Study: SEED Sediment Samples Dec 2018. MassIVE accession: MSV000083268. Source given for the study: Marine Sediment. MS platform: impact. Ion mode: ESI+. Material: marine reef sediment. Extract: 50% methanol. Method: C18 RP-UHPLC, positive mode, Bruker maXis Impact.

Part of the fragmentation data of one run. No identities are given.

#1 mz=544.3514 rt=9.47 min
[544.3506, 999]; [227.1975, 9]

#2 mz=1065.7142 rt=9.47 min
[1065.7140, 999]; [227.1972, 7]

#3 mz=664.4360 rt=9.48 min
[664.4357, 999]; [515.3119, 211]; [515.8143, 122]; [516.3176, 52]
[200.9483, 19]; [321.2407, 16]; [226.9501, 13]; [158.9618, 13]
[516.8159, 10]; [307.2588, 7]

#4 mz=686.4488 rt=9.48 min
[686.4485, 999]; [537.3237, 49]; [216.9181, 30]; [522.3414, 24]
[537.8292, 22]; [538.3251, 22]; [497.3405, 22]; [307.2577, 17]
[226.9496, 15]; [522.8370, 14]; [541.3641, 13]; [218.9186, 12]
[585.3980, 11]; [498.3416, 9]; [409.2879, 9]; [453.3148, 9]
[200.9475, 8]; [629.3972, 7]; [684.4526, 7]; [655.4468, 7]
[158.9639, 7]; [683.4277, 6]; [665.3995, 6]; [683.9184, 6]
[523.8406, 5]; [542.3668, 5]; [673.4301, 5]; [630.4256, 5]

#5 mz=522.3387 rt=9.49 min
[522.3378, 999]; [184.8872, 10]; [227.1996, 9]; [252.8743, 5]

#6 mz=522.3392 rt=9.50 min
[522.3387, 999]; [227.1973, 14]; [184.8868, 7]; [252.8723, 6]

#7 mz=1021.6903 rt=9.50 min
[1021.6907, 999]

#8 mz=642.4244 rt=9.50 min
[642.4229, 999]; [493.3004, 180]; [640.4359, 117]; [493.8000, 109]
[200.9498, 92]; [321.2388, 38]; [522.3506, 24]; [639.4034, 21]
[158.9628, 20]; [174.9505, 18]; [311.2922, 17]; [494.3047, 17]
[226.9488, 16]; [140.0655, 13]; [640.1438, 12]; [184.8893, 12]
[378.8159, 11]

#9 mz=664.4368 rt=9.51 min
[664.4370, 999]; [497.3364, 47]; [200.9500, 38]; [541.3677, 32]
[226.9485, 30]; [453.3137, 26]; [585.3879, 16]; [542.3724, 15]
[629.4138, 14]; [158.9617, 10]; [454.3243, 10]; [409.2824, 10]
[252.8747, 8]; [662.4227, 8]; [515.3184, 7]; [655.4323, 7]
[320.8602, 7]; [586.3904, 7]; [498.3469, 6]; [90.9754, 6]
[515.8052, 6]; [661.4116, 6]; [410.2921, 6]; [499.3560, 6]
[311.2960, 5]; [346.7808, 5]

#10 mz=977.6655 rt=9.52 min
[977.6657, 999]; [227.1981, 5]

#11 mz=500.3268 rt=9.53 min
[500.3261, 999]; [158.9620, 85]; [90.9762, 56]; [226.9480, 53]
[184.8862, 39]; [252.8765, 33]; [227.1969, 25]; [320.8632, 8]
[159.9680, 6]

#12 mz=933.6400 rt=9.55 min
[933.6404, 999]; [227.1986, 5]

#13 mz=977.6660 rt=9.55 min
[977.6657, 999]; [933.6374, 8]; [227.1982, 8]

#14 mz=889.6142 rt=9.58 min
[889.6141, 999]; [890.0131, 6]

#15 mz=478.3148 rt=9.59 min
[253.0403, 999]; [90.9765, 543]; [216.9246, 468]; [309.1066, 456]
[80.9483, 440]; [478.3148, 312]

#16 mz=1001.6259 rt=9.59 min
[998.7087, 999]; [997.7072, 791]; [933.6391, 736]; [934.6419, 458]
[999.7170, 303]; [889.6129, 170]; [935.6430, 132]; [226.9486, 86]
[890.6157, 76]; [200.9487, 37]; [394.8837, 28]; [699.4635, 27]
[936.6323, 26]; [592.8109, 25]; [158.9633, 22]; [456.8370, 22]

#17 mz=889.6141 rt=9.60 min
[889.6148, 999]; [890.0145, 15]

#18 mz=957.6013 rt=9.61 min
[889.6131, 999]; [890.6174, 512]; [891.6189, 137]; [954.6843, 103]
[953.6798, 88]; [955.6874, 43]; [892.6231, 38]

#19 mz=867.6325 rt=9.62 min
[227.1980, 999]; [865.6290, 451]; [228.2011, 127]; [867.6340, 70]
[226.9489, 46]; [585.3919, 29]; [832.0370, 21]; [158.9619, 20]

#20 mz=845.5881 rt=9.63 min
[845.5891, 999]; [845.9780, 16]; [846.0776, 11]

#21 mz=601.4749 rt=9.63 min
[601.4735, 999]; [321.2362, 353]; [322.2404, 99]; [200.9509, 84]
[226.9480, 36]; [190.9209, 14]; [158.9608, 12]; [303.2244, 10]
[559.2875, 9]; [326.8925, 9]; [598.3839, 8]; [64.9785, 8]

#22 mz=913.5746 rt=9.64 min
[845.5882, 999]; [846.5910, 492]; [847.5942, 134]; [910.6571, 32]
[848.5975, 26]; [909.6548, 23]

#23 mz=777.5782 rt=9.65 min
[777.5767, 999]; [497.3392, 142]; [200.9506, 73]; [498.3433, 53]
[227.1973, 48]; [743.4832, 43]; [743.9842, 37]; [336.9227, 24]
[226.9491, 20]; [744.4838, 18]; [310.9209, 14]; [158.9639, 14]
[232.9067, 14]; [378.9064, 13]; [174.9510, 12]; [774.5103, 12]
[404.9070, 11]; [300.8975, 10]; [775.4915, 10]; [711.5029, 10]
[745.0097, 9]; [228.2030, 9]; [242.9349, 9]; [90.9757, 9]
[436.8657, 8]; [307.2651, 8]; [734.1211, 8]; [388.8407, 8]

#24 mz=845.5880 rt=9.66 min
[845.5884, 999]; [845.9786, 8]

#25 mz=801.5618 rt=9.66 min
[801.5624, 999]; [801.9411, 6]

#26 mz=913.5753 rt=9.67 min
[845.5869, 999]; [846.5923, 645]; [910.6590, 299]; [909.6558, 283]
[913.5822, 277]; [226.9502, 149]; [847.5945, 145]; [200.9495, 121]
[801.5614, 113]; [911.6624, 107]; [336.9265, 60]; [90.9776, 58]
[504.8556, 54]; [158.9631, 47]; [216.9216, 44]; [378.9109, 41]
[640.8374, 39]; [310.9202, 39]; [370.8791, 39]; [890.8664, 33]
[368.8774, 29]; [514.8782, 25]; [64.9803, 25]; [848.5923, 25]
[506.8544, 24]; [711.5090, 23]; [802.5739, 23]; [446.8902, 21]

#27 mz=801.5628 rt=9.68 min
[801.5640, 999]; [801.9423, 20]; [802.0399, 14]

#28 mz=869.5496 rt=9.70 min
[801.5627, 999]; [802.5667, 476]; [803.5698, 110]; [226.9503, 36]
[804.5754, 22]; [866.6335, 20]

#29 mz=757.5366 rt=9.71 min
[757.5374, 999]; [757.9058, 10]; [758.0004, 5]

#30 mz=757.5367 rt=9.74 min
[757.5377, 999]; [757.9064, 13]; [758.0002, 9]

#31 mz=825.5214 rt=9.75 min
[757.5375, 999]; [758.5397, 433]; [226.9485, 132]; [759.5439, 114]
[216.9189, 62]; [158.9616, 33]; [822.6057, 27]; [760.5554, 22]
[420.8872, 21]

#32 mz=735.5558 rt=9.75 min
[227.1978, 999]; [226.9494, 299]; [200.9508, 183]; [228.2005, 118]
[158.9633, 89]; [733.4568, 76]; [699.4518, 76]; [699.9601, 65]
[733.7816, 58]; [362.9230, 49]; [216.9174, 40]; [326.8927, 35]
[218.9144, 30]; [378.9093, 27]; [336.9238, 27]; [700.9597, 21]
[414.7702, 20]

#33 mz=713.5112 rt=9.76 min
[713.5117, 999]; [713.8689, 11]; [713.9612, 6]

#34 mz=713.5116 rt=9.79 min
[713.5118, 999]

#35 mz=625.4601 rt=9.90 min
[625.4598, 999]; [622.0236, 171]; [623.0267, 47]; [540.0025, 23]
[226.9494, 15]; [158.9628, 12]; [477.9867, 10]; [216.9214, 8]
[558.0122, 7]; [475.9926, 6]; [425.2855, 6]; [393.9680, 6]
[455.9835, 5]; [541.0024, 5]

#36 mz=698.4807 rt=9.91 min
[698.4797, 999]; [226.9498, 487]; [158.9618, 124]; [200.9485, 70]
[362.9242, 39]; [294.9339, 35]; [90.9771, 31]; [218.9153, 27]
[294.8601, 25]; [362.8461, 24]; [430.9059, 19]; [227.9519, 19]
[232.9099, 18]; [694.9422, 17]; [258.9120, 15]

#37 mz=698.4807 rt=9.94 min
[698.4807, 999]; [226.9503, 791]; [158.9614, 192]; [200.9517, 171]
[362.9212, 135]; [294.9391, 56]; [90.9750, 53]; [695.9461, 35]
[294.8636, 28]; [695.4471, 28]; [696.4230, 28]; [242.9399, 26]
[228.9554, 26]; [695.7920, 24]; [128.9504, 23]; [226.8770, 23]
[336.9254, 22]; [326.8973, 22]

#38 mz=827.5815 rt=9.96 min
[226.9499, 999]; [827.5832, 861]; [216.9216, 409]; [352.8975, 331]
[420.8806, 258]; [430.9096, 161]; [158.9633, 143]; [362.9281, 120]
[218.9149, 105]; [200.9507, 105]; [354.8952, 74]; [422.8849, 74]
[90.9757, 63]; [284.9094, 63]; [488.8748, 61]; [294.9397, 60]
[336.9274, 52]; [421.9062, 48]; [690.1484, 44]; [353.8978, 44]
[404.9115, 42]; [352.7997, 41]; [824.5326, 40]; [802.4732, 38]
[803.5108, 38]; [825.5403, 37]; [227.9502, 36]; [378.9116, 36]

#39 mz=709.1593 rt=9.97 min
[709.1585, 999]; [200.9511, 824]; [226.9512, 335]; [707.1581, 217]
[707.4434, 191]; [336.9244, 181]; [158.9617, 166]; [216.9200, 107]
[378.9134, 107]; [368.8809, 94]; [174.9517, 92]; [404.9114, 90]
[90.9767, 75]; [232.9117, 62]; [252.8807, 48]; [310.8299, 44]
[234.9083, 40]; [436.8689, 40]; [706.1237, 39]

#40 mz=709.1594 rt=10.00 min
[200.9503, 999]; [709.1644, 539]; [226.9486, 277]; [336.9245, 264]
[707.4451, 235]; [158.9634, 188]; [707.1740, 148]; [216.9207, 114]
[706.4653, 104]; [174.9519, 98]; [90.9772, 93]; [368.8826, 91]
[232.9096, 84]; [234.9188, 79]; [310.9267, 78]; [218.9200, 77]
[320.8597, 75]; [162.9960, 66]; [706.1017, 65]; [107.9644, 63]
[677.4498, 58]; [437.1898, 58]; [378.9132, 57]; [404.9045, 57]
[436.8690, 55]

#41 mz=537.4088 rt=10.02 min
[537.4083, 999]; [200.9509, 533]; [256.2622, 269]; [284.2932, 140]
[311.2911, 116]; [283.2615, 110]; [312.2977, 61]; [336.9232, 60]
[184.8868, 54]; [226.9491, 42]; [282.2740, 40]; [294.8574, 29]
[218.9195, 28]; [535.3164, 27]; [158.9606, 25]; [257.2633, 22]

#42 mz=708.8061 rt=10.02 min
[200.9514, 999]; [226.9495, 290]; [158.9632, 221]; [336.9243, 213]
[174.9518, 142]; [705.7892, 117]; [216.9201, 114]; [232.9102, 103]
[707.1516, 102]; [683.7592, 88]; [705.4488, 85]; [706.1115, 72]
[404.9131, 69]; [678.9757, 66]; [504.8630, 62]; [218.9198, 60]
[310.8307, 59]; [368.8877, 59]; [689.4261, 56]; [706.4781, 56]
[678.4672, 56]; [368.7941, 51]; [252.8688, 50]

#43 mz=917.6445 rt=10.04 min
[917.6483, 999]; [226.9495, 350]; [158.9623, 161]; [200.9510, 149]
[216.9211, 118]; [915.0921, 102]; [914.5895, 88]; [378.9078, 84]
[446.9038, 78]; [336.9238, 72]; [514.8880, 62]; [90.9761, 61]
[352.8933, 58]; [913.6052, 57]; [420.8879, 56]; [915.6085, 55]
[914.0839, 53]; [242.9369, 47]; [294.9382, 41]; [174.9510, 41]
[650.8692, 39]; [218.9164, 36]; [410.8570, 36]; [227.9541, 31]
[310.9255, 30]; [394.8755, 28]; [234.9039, 27]; [404.9145, 27]

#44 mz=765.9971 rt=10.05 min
[226.9498, 999]; [766.0034, 296]; [158.9626, 236]; [362.9226, 184]
[200.9500, 142]; [218.9160, 108]; [764.4969, 95]; [354.8930, 90]
[216.9236, 85]; [763.4693, 76]; [763.1380, 75]; [430.9090, 73]
[294.9377, 57]; [90.9781, 56]; [232.9095, 55]; [422.8816, 53]
[336.9245, 39]; [763.2238, 39]; [748.1270, 39]; [762.7938, 38]
[625.3916, 37]; [743.4643, 33]; [763.6030, 33]; [326.9001, 33]
[712.7778, 33]; [286.9034, 32]; [228.9533, 31]; [394.8825, 31]

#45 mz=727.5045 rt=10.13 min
[727.5032, 999]; [226.9508, 335]; [216.9205, 254]; [158.9646, 191]
[320.8653, 177]; [685.4304, 162]; [704.4346, 98]; [200.9484, 89]
[705.1070, 85]; [252.8765, 80]; [456.8442, 75]; [352.8958, 71]
[704.1093, 68]; [388.8495, 64]; [686.4505, 56]; [725.4457, 48]
[90.9770, 47]; [704.7659, 43]; [294.9319, 43]; [378.9112, 38]
[270.9725, 36]; [362.9219, 36]; [354.8913, 33]

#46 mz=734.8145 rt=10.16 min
[226.9500, 999]; [200.9510, 536]; [158.9625, 256]; [362.9254, 134]
[90.9757, 113]; [216.9219, 93]; [689.4230, 93]; [699.9614, 84]
[326.8969, 76]; [328.8930, 75]; [201.9549, 65]; [640.0402, 56]
[159.9676, 50]; [699.5114, 45]

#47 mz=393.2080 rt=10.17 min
[393.2067, 999]; [90.9757, 104]; [158.9635, 86]; [391.1894, 37]
[184.8864, 36]

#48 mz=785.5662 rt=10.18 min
[785.5671, 999]; [226.9493, 635]; [378.9138, 421]; [310.9254, 402]
[200.9507, 378]; [158.9635, 252]; [174.9505, 230]; [783.5154, 186]
[446.8982, 169]; [514.8870, 151]; [320.8594, 147]; [90.9762, 141]
[216.9204, 135]; [242.9393, 134]; [784.0200, 118]; [783.1725, 114]
[782.1896, 114]; [218.9182, 112]; [388.8442, 102]; [782.5211, 96]
[378.8175, 94]; [310.8316, 86]; [336.9224, 82]; [362.9261, 74]
[243.9429, 65]; [480.8356, 62]; [412.8463, 56]; [514.7860, 55]

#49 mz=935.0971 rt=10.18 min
[935.0956, 999]; [226.9497, 742]; [362.9223, 155]; [158.9624, 152]
[394.8826, 123]; [200.9510, 117]; [294.9401, 114]; [336.9265, 94]
[462.8710, 79]; [216.9216, 79]; [932.1414, 74]; [530.8576, 71]
[90.9753, 70]; [456.8302, 68]; [430.9099, 59]; [904.0643, 58]
[404.9108, 57]; [388.8489, 53]; [326.8955, 50]; [598.8414, 49]
[396.8778, 45]; [868.5542, 44]; [931.6375, 43]; [352.8917, 40]
[932.6326, 37]; [227.9523, 37]; [472.8910, 37]; [794.9716, 35]

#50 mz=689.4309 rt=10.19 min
[226.9496, 999]; [216.9207, 489]; [158.9639, 236]; [686.4348, 147]
[200.9514, 114]; [90.9763, 105]; [352.8951, 82]; [687.4323, 81]
[218.9215, 81]; [362.9242, 64]; [294.9357, 53]; [619.5284, 52]
[280.8986, 40]; [420.8803, 34]; [232.9118, 30]

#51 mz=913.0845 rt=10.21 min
[913.0812, 999]; [226.9494, 556]; [200.9505, 237]; [158.9632, 236]
[504.8555, 137]; [216.9210, 129]; [336.9239, 116]; [436.8687, 114]
[378.9119, 101]; [368.8816, 100]; [472.8931, 75]; [404.9164, 74]
[90.9755, 68]; [772.4649, 65]; [446.9046, 62]; [772.9603, 57]
[362.9255, 56]; [310.9272, 53]; [352.9042, 51]; [370.8766, 47]
[430.9003, 45]; [882.0702, 44]; [530.8547, 42]; [572.8436, 41]
[437.8717, 38]; [773.4558, 37]
